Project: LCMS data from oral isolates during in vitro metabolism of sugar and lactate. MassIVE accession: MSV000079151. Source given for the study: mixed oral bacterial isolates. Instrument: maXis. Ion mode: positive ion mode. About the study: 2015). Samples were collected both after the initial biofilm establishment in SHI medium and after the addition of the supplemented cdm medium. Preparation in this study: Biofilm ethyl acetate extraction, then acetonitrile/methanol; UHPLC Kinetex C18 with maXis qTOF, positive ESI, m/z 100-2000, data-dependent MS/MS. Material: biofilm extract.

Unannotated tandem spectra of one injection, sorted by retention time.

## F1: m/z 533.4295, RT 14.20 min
| m/z | rel. int. |
|---|---|
| 95.0815 | 21 |
| 124.0799 | 23 |
| 136.1051 | 40 |
| 147.1107 | 27 |
| 150.0533 | 21 |
| 150.1242 | 97 |
| 151.1548 | 23 |
| 169.9959 | 21 |
| 203.9918 | 21 |
| 207.2021 | 22 |
| 224.0910 | 28 |
| 226.9474 | 37 |
| 260.9328 | 21 |
| 283.2043 | 23 |
| 284.3240 | 21 |
| 306.0150 | 21 |
| 311.2903 | 22 |
| 345.2020 | 24 |
| 352.3491 | 33 |
| 377.2931 | 21 |
| 398.3640 | 38 |
| 415.2553 | 24 |
| 490.3513 | 21 |
| 490.4065 | 20 |
| 491.3134 | 45 |
| 491.3458 | 27 |
| 493.3263 | 29 |
| 494.3433 | 35 |
| 495.3495 | 33 |
| 496.4119 | 24 |
| 530.3133 | 21 |
| 530.4706 | 58 |
| 531.3492 | 26 |
| 531.4571 | 67 |
| 531.5344 | 30 |
| 533.4223 | 100 |

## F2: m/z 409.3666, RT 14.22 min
| m/z | rel. int. |
|---|---|
| 108.0386 | 4 |
| 119.0892 | 3 |
| 131.0881 | 3 |
| 151.9038 | 3 |
| 158.1604 | 3 |
| 175.1449 | 3 |
| 179.1340 | 3 |
| 201.1644 | 3 |
| 204.0880 | 2 |
| 215.1780 | 3 |
| 227.0738 | 3 |
| 227.1878 | 2 |
| 229.1930 | 3 |
| 231.2085 | 4 |
| 242.1862 | 3 |
| 243.0728 | 3 |
| 243.2055 | 3 |
| 257.2296 | 3 |
| 258.2393 | 2 |
| 264.2706 | 3 |
| 269.2144 | 3 |
| 270.9808 | 2 |
| 284.2451 | 3 |
| 287.2679 | 3 |
| 354.3817 | 3 |
| 365.3191 | 6 |
| 368.9976 | 3 |
| 369.2270 | 2 |
| 393.3407 | 3 |
| 404.8629 | 2 |
| 407.1004 | 2 |
| 407.2249 | 3 |
| 407.3336 | 8 |
| 407.3685 | 9 |
| 409.3656 | 100 |

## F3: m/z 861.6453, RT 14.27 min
| m/z | rel. int. |
|---|---|
| 135.1080 | 7 |
| 137.1131 | 6 |
| 142.9401 | 6 |
| 150.1264 | 20 |
| 156.1397 | 7 |
| 172.1162 | 10 |
| 226.1603 | 6 |
| 250.2178 | 8 |
| 270.9743 | 6 |
| 301.1436 | 7 |
| 312.2474 | 6 |
| 321.2509 | 6 |
| 339.2788 | 7 |
| 349.1743 | 7 |
| 359.1591 | 6 |
| 369.3957 | 6 |
| 381.3290 | 6 |
| 465.2544 | 6 |
| 466.9559 | 7 |
| 481.2862 | 6 |
| 494.5556 | 10 |
| 549.3271 | 6 |
| 556.8626 | 7 |
| 597.3221 | 6 |
| 620.5554 | 6 |
| 625.4127 | 6 |
| 714.2302 | 7 |
| 724.5483 | 7 |
| 733.5653 | 6 |
| 793.5323 | 7 |
| 802.5301 | 7 |
| 822.4341 | 7 |
| 857.7224 | 6 |
| 859.4984 | 8 |
| 859.6757 | 22 |
| 861.6401 | 100 |

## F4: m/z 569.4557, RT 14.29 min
| m/z | rel. int. |
|---|---|
| 123.1169 | 4 |
| 130.1620 | 4 |
| 135.1057 | 4 |
| 136.1125 | 6 |
| 137.1164 | 6 |
| 150.1268 | 31 |
| 158.9663 | 8 |
| 160.9712 | 4 |
| 173.0785 | 7 |
| 193.0954 | 4 |
| 200.1499 | 4 |
| 226.9498 | 10 |
| 237.0572 | 6 |
| 252.0188 | 5 |
| 264.2646 | 4 |
| 284.2923 | 4 |
| 303.2195 | 4 |
| 311.2957 | 4 |
| 334.3519 | 4 |
| 370.3317 | 4 |
| 419.2774 | 4 |
| 450.3809 | 4 |
| 483.3145 | 4 |
| 488.4383 | 4 |
| 525.4019 | 5 |
| 527.4136 | 7 |
| 530.4227 | 6 |
| 549.1921 | 4 |
| 566.4774 | 8 |
| 566.5078 | 4 |
| 566.5757 | 10 |
| 566.6152 | 4 |
| 567.4480 | 9 |
| 567.4641 | 10 |
| 567.5600 | 6 |
| 569.4550 | 100 |

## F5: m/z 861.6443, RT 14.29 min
| m/z | rel. int. |
|---|---|
| 122.0944 | 7 |
| 147.9902 | 7 |
| 150.1287 | 11 |
| 152.1347 | 7 |
| 165.1491 | 9 |
| 178.1606 | 8 |
| 205.0903 | 9 |
| 217.1009 | 7 |
| 221.1217 | 10 |
| 283.2617 | 8 |
| 285.1741 | 7 |
| 401.0244 | 8 |
| 446.3438 | 8 |
| 449.2539 | 8 |
| 464.1521 | 7 |
| 472.2426 | 8 |
| 521.9514 | 7 |
| 547.4399 | 7 |
| 579.9883 | 7 |
| 585.5951 | 8 |
| 671.5096 | 7 |
| 692.3755 | 7 |
| 708.3867 | 8 |
| 721.9208 | 7 |
| 724.5685 | 12 |
| 739.5954 | 9 |
| 745.4753 | 7 |
| 797.5880 | 7 |
| 803.5831 | 9 |
| 824.5548 | 8 |
| 858.5715 | 7 |
| 858.7050 | 8 |
| 858.7573 | 7 |
| 859.6331 | 16 |
| 859.8476 | 7 |
| 861.6380 | 100 |

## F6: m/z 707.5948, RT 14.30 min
| m/z | rel. int. |
|---|---|
| 136.1115 | 19 |
| 150.1278 | 100 |
| 151.1307 | 24 |
| 169.0673 | 12 |
| 172.1076 | 16 |
| 184.0716 | 30 |
| 189.1390 | 13 |
| 190.1696 | 14 |
| 229.0849 | 11 |
| 243.0748 | 11 |
| 252.2684 | 13 |
| 270.9778 | 12 |
| 295.8555 | 15 |
| 301.2094 | 14 |
| 309.1430 | 11 |
| 329.2513 | 11 |
| 335.2185 | 12 |
| 335.2586 | 14 |
| 343.0505 | 15 |
| 381.1777 | 12 |
| 414.0897 | 13 |
| 471.3271 | 11 |
| 504.3383 | 15 |
| 535.4792 | 20 |
| 569.4468 | 18 |
| 571.4454 | 13 |
| 637.5565 | 13 |
| 663.5961 | 13 |
| 704.5714 | 13 |
| 704.6193 | 13 |
| 704.7969 | 14 |
| 705.5039 | 17 |
| 705.5155 | 22 |
| 705.7037 | 14 |
| 705.8000 | 14 |
| 707.5961 | 51 |

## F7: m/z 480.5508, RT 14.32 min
| m/z | rel. int. |
|---|---|
| 116.0542 | 14 |
| 132.9883 | 9 |
| 140.1501 | 11 |
| 143.1164 | 10 |
| 144.0966 | 10 |
| 156.1424 | 12 |
| 159.0832 | 10 |
| 161.1380 | 11 |
| 165.1467 | 9 |
| 167.9952 | 9 |
| 173.0839 | 8 |
| 197.1235 | 10 |
| 199.1742 | 9 |
| 240.2271 | 10 |
| 241.2430 | 9 |
| 263.2692 | 9 |
| 279.9043 | 12 |
| 402.1254 | 9 |
| 411.3810 | 9 |
| 434.3419 | 10 |
| 435.3981 | 9 |
| 436.3559 | 10 |
| 436.4473 | 9 |
| 437.3799 | 10 |
| 439.1264 | 12 |
| 441.3125 | 11 |
| 442.1387 | 9 |
| 443.3292 | 17 |
| 459.1707 | 12 |
| 477.3824 | 19 |
| 477.4107 | 18 |
| 477.5175 | 13 |
| 478.3577 | 14 |
| 478.4365 | 44 |
| 478.5401 | 9 |
| 480.5489 | 100 |

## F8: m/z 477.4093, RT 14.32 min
| m/z | rel. int. |
|---|---|
| 123.1147 | 20 |
| 134.9983 | 25 |
| 136.0002 | 25 |
| 137.1352 | 25 |
| 168.0038 | 28 |
| 169.0131 | 32 |
| 172.1138 | 23 |
| 191.0654 | 71 |
| 195.1391 | 22 |
| 201.1592 | 20 |
| 209.0671 | 30 |
| 214.1666 | 21 |
| 219.1759 | 22 |
| 224.0935 | 29 |
| 261.1326 | 31 |
| 270.9762 | 30 |
| 293.1303 | 25 |
| 308.1677 | 23 |
| 310.3131 | 93 |
| 407.1535 | 26 |
| 433.3506 | 21 |
| 434.3561 | 22 |
| 434.9809 | 24 |
| 435.3610 | 50 |
| 436.3637 | 21 |
| 438.3703 | 26 |
| 439.1040 | 22 |
| 439.1497 | 31 |
| 457.3601 | 21 |
| 458.3736 | 22 |
| 461.1644 | 21 |
| 462.4090 | 21 |
| 475.3257 | 35 |
| 475.3961 | 77 |
| 477.4085 | 100 |

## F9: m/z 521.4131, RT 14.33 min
| m/z | rel. int. |
|---|---|
| 109.0983 | 2 |
| 135.1149 | 2 |
| 150.1308 | 4 |
| 165.1618 | 2 |
| 172.1189 | 2 |
| 212.1043 | 6 |
| 216.9232 | 3 |
| 230.1115 | 3 |
| 268.2960 | 3 |
| 270.2744 | 4 |
| 270.3168 | 2 |
| 284.2740 | 3 |
| 298.3542 | 2 |
| 310.3104 | 25 |
| 311.3109 | 5 |
| 316.0111 | 2 |
| 353.1648 | 2 |
| 381.3348 | 3 |
| 436.4053 | 2 |
| 477.3661 | 2 |
| 478.2925 | 3 |
| 480.1833 | 3 |
| 481.3387 | 7 |
| 483.3622 | 4 |
| 484.3555 | 2 |
| 495.3901 | 2 |
| 517.6543 | 2 |
| 518.3630 | 3 |
| 518.3979 | 2 |
| 518.4644 | 2 |
| 518.5746 | 3 |
| 519.1742 | 2 |
| 519.3083 | 3 |
| 519.3790 | 4 |
| 519.4628 | 6 |
| 521.4116 | 100 |

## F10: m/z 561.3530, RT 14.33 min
| m/z | rel. int. |
|---|---|
| 107.0871 | 9 |
| 123.1190 | 9 |
| 131.0855 | 7 |
| 136.1105 | 13 |
| 150.1264 | 100 |
| 151.1340 | 7 |
| 167.9916 | 11 |
| 169.1112 | 11 |
| 193.0787 | 7 |
| 198.1249 | 8 |
| 299.2644 | 9 |
| 310.3120 | 46 |
| 311.3112 | 22 |
| 322.2969 | 7 |
| 328.2011 | 7 |
| 372.2357 | 50 |
| 373.2361 | 11 |
| 374.2294 | 20 |
| 394.3862 | 9 |
| 457.3625 | 7 |
| 464.2762 | 7 |
| 491.4203 | 10 |
| 515.4289 | 10 |
| 517.4551 | 7 |
| 518.4351 | 10 |
| 521.3668 | 8 |
| 522.3105 | 9 |
| 522.5425 | 8 |
| 558.4241 | 10 |
| 558.4659 | 11 |
| 558.5103 | 17 |
| 558.5475 | 11 |
| 559.4295 | 24 |
| 559.4832 | 21 |
| 559.5570 | 14 |
| 561.3500 | 75 |

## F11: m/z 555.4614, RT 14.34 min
| m/z | rel. int. |
|---|---|
| 135.0548 | 5 |
| 141.1493 | 4 |
| 150.1276 | 12 |
| 157.1436 | 5 |
| 161.1317 | 4 |
| 164.1404 | 4 |
| 199.1796 | 5 |
| 226.9503 | 5 |
| 255.2102 | 4 |
| 275.2005 | 8 |
| 280.3050 | 4 |
| 288.1797 | 5 |
| 316.1880 | 4 |
| 348.1152 | 5 |
| 352.9106 | 7 |
| 377.2825 | 4 |
| 412.4025 | 4 |
| 457.3511 | 4 |
| 477.3866 | 4 |
| 487.3743 | 4 |
| 506.5421 | 5 |
| 509.3877 | 5 |
| 509.4506 | 4 |
| 514.4160 | 4 |
| 515.4230 | 7 |
| 517.3555 | 5 |
| 526.3983 | 5 |
| 534.5068 | 5 |
| 552.3259 | 4 |
| 552.4585 | 8 |
| 552.5485 | 9 |
| 552.6281 | 9 |
| 553.4023 | 13 |
| 553.5540 | 14 |
| 553.8517 | 9 |
| 555.4570 | 100 |

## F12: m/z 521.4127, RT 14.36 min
| m/z | rel. int. |
|---|---|
| 158.9598 | 5 |
| 167.9911 | 5 |
| 177.0755 | 5 |
| 211.1362 | 5 |
| 212.0994 | 5 |
| 216.9201 | 4 |
| 249.1608 | 5 |
| 252.2679 | 6 |
| 266.2867 | 5 |
| 268.2962 | 5 |
| 270.3135 | 5 |
| 285.2961 | 5 |
| 297.2361 | 5 |
| 299.3465 | 5 |
| 310.2036 | 5 |
| 310.3075 | 14 |
| 311.3112 | 5 |
| 451.2967 | 5 |
| 477.4137 | 6 |
| 478.2979 | 5 |
| 478.3649 | 5 |
| 478.4407 | 6 |
| 479.3336 | 5 |
| 480.3822 | 5 |
| 481.3445 | 18 |
| 482.3597 | 5 |
| 483.3597 | 15 |
| 501.3850 | 6 |
| 518.2695 | 5 |
| 518.3510 | 5 |
| 518.5653 | 7 |
| 519.4709 | 15 |
| 521.4109 | 100 |

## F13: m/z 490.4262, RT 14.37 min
| m/z | rel. int. |
|---|---|
| 107.9661 | 11 |
| 136.0254 | 17 |
| 142.9375 | 11 |
| 167.9941 | 35 |
| 168.9945 | 14 |
| 169.9868 | 14 |
| 176.1181 | 13 |
| 226.9478 | 14 |
| 228.2659 | 14 |
| 242.2759 | 25 |
| 265.1998 | 17 |
| 270.9641 | 15 |
| 306.1787 | 13 |
| 310.2947 | 11 |
| 315.3140 | 14 |
| 350.9052 | 11 |
| 353.3326 | 11 |
| 355.0630 | 15 |
| 381.2235 | 13 |
| 440.4593 | 11 |
| 446.3520 | 24 |
| 447.3560 | 38 |
| 448.3685 | 27 |
| 449.3903 | 16 |
| 450.3475 | 11 |
| 451.2820 | 13 |
| 462.5105 | 13 |
| 487.3435 | 15 |
| 487.5192 | 12 |
| 488.3376 | 12 |
| 488.4205 | 22 |
| 488.4293 | 57 |
| 488.5121 | 18 |
| 490.4303 | 100 |

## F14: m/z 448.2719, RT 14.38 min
| m/z | rel. int. |
|---|---|
| 142.9564 | 10 |
| 150.1232 | 8 |
| 152.1343 | 10 |
| 167.9927 | 84 |
| 168.9985 | 8 |
| 169.9945 | 9 |
| 175.9569 | 8 |
| 192.0592 | 7 |
| 194.0058 | 15 |
| 199.0527 | 8 |
| 204.0849 | 9 |
| 226.9476 | 8 |
| 229.9527 | 7 |
| 242.9267 | 9 |
| 243.9428 | 11 |
| 256.9006 | 7 |
| 261.1221 | 8 |
| 270.9737 | 11 |
| 273.8051 | 7 |
| 287.2574 | 8 |
| 346.9568 | 10 |
| 368.9933 | 9 |
| 375.2665 | 10 |
| 397.9762 | 5 |
| 407.3271 | 10 |
| 408.3357 | 7 |
| 409.3155 | 6 |
| 419.3293 | 14 |
| 425.3538 | 7 |
| 445.3373 | 9 |
| 445.3786 | 9 |
| 446.2736 | 6 |
| 446.3365 | 8 |
| 446.3743 | 20 |
| 446.4688 | 7 |
| 448.2661 | 100 |

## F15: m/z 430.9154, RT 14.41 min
| m/z | rel. int. |
|---|---|
| 150.9754 | 10 |
| 158.9565 | 12 |
| 167.9983 | 22 |
| 172.1734 | 15 |
| 175.0500 | 14 |
| 176.1471 | 7 |
| 222.1315 | 11 |
| 226.9505 | 100 |
| 227.9472 | 14 |
| 228.9549 | 8 |
| 229.0573 | 7 |
| 229.2893 | 7 |
| 260.0781 | 11 |
| 297.1433 | 10 |
| 298.3109 | 15 |
| 311.3016 | 13 |
| 312.2679 | 11 |
| 315.2644 | 10 |
| 322.2142 | 10 |
| 362.9180 | 21 |
| 364.9295 | 7 |
| 365.1310 | 10 |
| 382.1682 | 9 |
| 385.3652 | 14 |
| 389.3251 | 6 |
| 389.3526 | 9 |
| 399.1962 | 9 |
| 428.3321 | 11 |
| 428.3803 | 8 |
| 428.4198 | 16 |
| 429.2870 | 8 |
| 429.3236 | 10 |
| 429.3944 | 9 |

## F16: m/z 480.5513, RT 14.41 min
| m/z | rel. int. |
|---|---|
| 109.1002 | 10 |
| 129.9938 | 12 |
| 137.1324 | 9 |
| 156.1415 | 11 |
| 172.1081 | 10 |
| 183.9902 | 8 |
| 199.1792 | 16 |
| 216.9213 | 10 |
| 217.1030 | 12 |
| 217.1910 | 18 |
| 229.1567 | 10 |
| 230.2477 | 9 |
| 238.2471 | 8 |
| 277.9603 | 9 |
| 286.9979 | 9 |
| 291.1599 | 8 |
| 310.3051 | 8 |
| 327.2314 | 9 |
| 354.0174 | 8 |
| 364.8748 | 9 |
| 423.2755 | 9 |
| 432.2320 | 9 |
| 436.3546 | 10 |
| 437.3795 | 8 |
| 439.1175 | 8 |
| 439.3821 | 9 |
| 441.3097 | 11 |
| 451.3899 | 9 |
| 460.3300 | 10 |
| 477.2088 | 9 |
| 477.4069 | 10 |
| 477.4834 | 12 |
| 478.2819 | 8 |
| 478.3382 | 14 |
| 478.4357 | 27 |
| 480.5483 | 100 |

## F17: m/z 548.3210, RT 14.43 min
| m/z | rel. int. |
|---|---|
| 121.1002 | 2 |
| 123.0903 | 2 |
| 150.1275 | 15 |
| 156.1388 | 2 |
| 229.1006 | 4 |
| 252.0819 | 2 |
| 269.2605 | 4 |
| 270.0625 | 3 |
| 277.1154 | 2 |
| 298.3401 | 2 |
| 299.1807 | 8 |
| 300.1828 | 2 |
| 301.1743 | 4 |
| 302.1773 | 2 |
| 327.1723 | 9 |
| 329.1730 | 2 |
| 359.2002 | 100 |
| 360.2036 | 18 |
| 361.1994 | 37 |
| 362.2026 | 6 |
| 451.4247 | 2 |
| 487.4164 | 2 |
| 504.3262 | 4 |
| 504.4303 | 2 |
| 505.3388 | 2 |
| 505.4447 | 4 |
| 506.1768 | 2 |
| 506.3295 | 6 |
| 506.4424 | 3 |
| 507.3612 | 3 |
| 511.3805 | 3 |
| 530.3830 | 2 |
| 545.4821 | 8 |
| 546.3752 | 4 |
| 546.4995 | 8 |
| 548.3201 | 11 |

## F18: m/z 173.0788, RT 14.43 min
| m/z | rel. int. |
|---|---|
| 132.0786 | 7 |
| 135.1011 | 8 |
| 145.0776 | 9 |
| 156.0801 | 10 |
| 160.1013 | 5 |
| 173.0768 | 100 |

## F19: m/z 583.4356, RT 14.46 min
| m/z | rel. int. |
|---|---|
| 135.1010 | 8 |
| 136.1118 | 9 |
| 150.1262 | 100 |
| 151.1310 | 8 |
| 153.0786 | 8 |
| 183.1815 | 7 |
| 202.2132 | 7 |
| 217.0770 | 8 |
| 226.9552 | 8 |
| 282.2769 | 27 |
| 283.3151 | 7 |
| 311.9204 | 7 |
| 361.2062 | 7 |
| 369.3880 | 8 |
| 381.3134 | 7 |
| 440.0422 | 9 |
| 530.5707 | 7 |
| 536.3948 | 7 |
| 538.5679 | 7 |
| 539.4384 | 7 |
| 540.4196 | 9 |
| 541.4378 | 9 |
| 542.3501 | 13 |
| 543.4572 | 16 |
| 544.7142 | 7 |
| 562.5761 | 8 |
| 567.4558 | 8 |
| 580.4531 | 7 |
| 580.5625 | 11 |
| 581.0974 | 11 |
| 581.3772 | 11 |
| 581.4372 | 18 |
| 581.4871 | 13 |
| 581.5824 | 14 |
| 581.7195 | 8 |
| 583.4319 | 54 |

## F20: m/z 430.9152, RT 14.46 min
| m/z | rel. int. |
|---|---|
| 90.9741 | 11 |
| 146.0981 | 11 |
| 150.1332 | 11 |
| 151.1371 | 10 |
| 157.0986 | 9 |
| 158.9635 | 24 |
| 159.9678 | 11 |
| 226.9491 | 100 |
| 227.9544 | 11 |
| 228.2181 | 7 |
| 294.9318 | 7 |
| 304.2043 | 10 |
| 305.0449 | 11 |
| 316.9067 | 8 |
| 319.2209 | 8 |
| 321.1367 | 8 |
| 326.1096 | 6 |
| 327.3399 | 12 |
| 353.3293 | 10 |
| 362.9179 | 10 |
| 365.0214 | 8 |
| 368.9674 | 7 |
| 375.2827 | 6 |
| 398.2789 | 10 |
| 402.3324 | 8 |
| 424.9854 | 8 |
| 428.2368 | 7 |
| 428.3316 | 8 |
| 429.1887 | 5 |
| 429.3139 | 22 |
| 429.4142 | 11 |

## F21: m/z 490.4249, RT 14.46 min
| m/z | rel. int. |
|---|---|
| 105.0661 | 8 |
| 130.0893 | 7 |
| 156.0900 | 9 |
| 158.9650 | 11 |
| 177.0481 | 30 |
| 183.1115 | 8 |
| 195.0583 | 37 |
| 216.9239 | 17 |
| 218.9165 | 9 |
| 218.9724 | 8 |
| 226.9557 | 21 |
| 227.9476 | 10 |
| 234.1276 | 7 |
| 242.2886 | 8 |
| 268.9763 | 8 |
| 270.3200 | 8 |
| 270.9776 | 8 |
| 299.9946 | 9 |
| 312.3036 | 14 |
| 324.3228 | 12 |
| 339.3191 | 8 |
| 352.9055 | 12 |
| 409.0990 | 9 |
| 425.3670 | 9 |
| 447.3572 | 19 |
| 449.3817 | 8 |
| 452.3849 | 10 |
| 464.3791 | 8 |
| 472.3470 | 8 |
| 485.2500 | 8 |
| 487.3390 | 9 |
| 487.3983 | 16 |
| 488.3499 | 8 |
| 488.3915 | 20 |
| 488.8075 | 8 |
| 490.4211 | 100 |

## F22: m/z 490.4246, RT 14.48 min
| m/z | rel. int. |
|---|---|
| 90.9751 | 6 |
| 121.0628 | 6 |
| 150.1306 | 7 |
| 158.9648 | 15 |
| 161.1306 | 6 |
| 167.9962 | 13 |
| 172.1108 | 6 |
| 173.0887 | 7 |
| 177.0496 | 11 |
| 195.0604 | 16 |
| 196.0628 | 7 |
| 210.0100 | 5 |
| 216.9206 | 16 |
| 217.9221 | 6 |
| 218.9192 | 10 |
| 226.9539 | 5 |
| 270.3159 | 11 |
| 270.9708 | 5 |
| 282.9063 | 5 |
| 324.3279 | 7 |
| 326.3322 | 6 |
| 352.9026 | 9 |
| 354.8887 | 8 |
| 419.3379 | 5 |
| 420.8954 | 7 |
| 446.2927 | 6 |
| 446.3548 | 15 |
| 447.3598 | 24 |
| 448.3597 | 5 |
| 452.3506 | 7 |
| 465.3614 | 10 |
| 467.3727 | 6 |
| 487.3961 | 9 |
| 487.4440 | 6 |
| 488.4262 | 11 |
| 490.4240 | 100 |

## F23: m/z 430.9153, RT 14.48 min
| m/z | rel. int. |
|---|---|
| 90.9755 | 8 |
| 133.0854 | 14 |
| 136.1136 | 12 |
| 141.1255 | 13 |
| 147.0787 | 14 |
| 150.1245 | 12 |
| 158.9619 | 31 |
| 162.0484 | 9 |
| 166.1196 | 11 |
| 167.9909 | 10 |
| 180.0941 | 9 |
| 226.9519 | 100 |
| 227.9596 | 11 |
| 246.1511 | 12 |
| 247.2389 | 9 |
| 249.1578 | 9 |
| 271.1575 | 10 |
| 273.2524 | 9 |
| 279.1097 | 11 |
| 294.9418 | 17 |
| 296.9480 | 8 |
| 311.2807 | 9 |
| 320.2276 | 8 |
| 350.9724 | 9 |
| 351.2409 | 9 |
| 390.3667 | 10 |
| 391.2834 | 10 |
| 392.2643 | 12 |
| 408.0326 | 9 |
| 415.3333 | 11 |
| 417.2824 | 8 |
| 428.3307 | 8 |
| 428.3847 | 8 |
| 428.4363 | 8 |
| 429.2048 | 8 |
| 429.3157 | 19 |

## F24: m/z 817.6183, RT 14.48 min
| m/z | rel. int. |
|---|---|
| 123.1189 | 12 |
| 136.1112 | 10 |
| 150.1266 | 45 |
| 167.9768 | 9 |
| 176.9935 | 10 |
| 184.0735 | 100 |
| 185.0764 | 11 |
| 186.0775 | 10 |
| 217.1030 | 9 |
| 226.9543 | 16 |
| 241.1992 | 11 |
| 243.9485 | 9 |
| 261.1288 | 9 |
| 270.9775 | 19 |
| 355.0744 | 9 |
| 362.9251 | 9 |
| 386.9885 | 9 |
| 418.3604 | 9 |
| 438.5120 | 9 |
| 447.3486 | 9 |
| 456.2191 | 9 |
| 531.3223 | 12 |
| 559.4139 | 10 |
| 592.8599 | 9 |
| 688.6091 | 10 |
| 747.0293 | 9 |
| 749.5243 | 15 |
| 779.0190 | 9 |
| 781.0479 | 10 |
| 813.6794 | 20 |
| 814.7034 | 25 |
| 815.4068 | 9 |
| 815.5269 | 9 |
| 815.6376 | 22 |
| 815.7025 | 10 |
| 817.6062 | 98 |

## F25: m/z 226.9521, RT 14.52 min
| m/z | rel. int. |
|---|---|
| 57.0311 | 59 |
| 90.9754 | 72 |
| 143.9559 | 51 |
| 158.9588 | 86 |
| 167.1428 | 72 |
| 184.1072 | 66 |
| 184.2044 | 100 |
| 185.9209 | 28 |
| 186.9807 | 52 |
| 225.1362 | 82 |

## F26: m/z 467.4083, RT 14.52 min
| m/z | rel. int. |
|---|---|
| 150.1264 | 5 |
| 172.1220 | 6 |
| 189.1286 | 4 |
| 226.9524 | 4 |
| 241.0858 | 3 |
| 242.2863 | 4 |
| 257.1988 | 4 |
| 262.9469 | 4 |
| 265.9613 | 7 |
| 266.1970 | 4 |
| 273.0760 | 3 |
| 294.9430 | 4 |
| 396.4117 | 4 |
| 398.1968 | 6 |
| 399.3210 | 4 |
| 403.3283 | 3 |
| 420.2368 | 4 |
| 423.3597 | 5 |
| 424.1666 | 3 |
| 462.9022 | 3 |
| 463.9090 | 3 |
| 464.3763 | 3 |
| 464.4120 | 4 |
| 465.1872 | 3 |
| 465.2452 | 3 |
| 465.3729 | 7 |
| 465.4301 | 3 |
| 467.4073 | 100 |
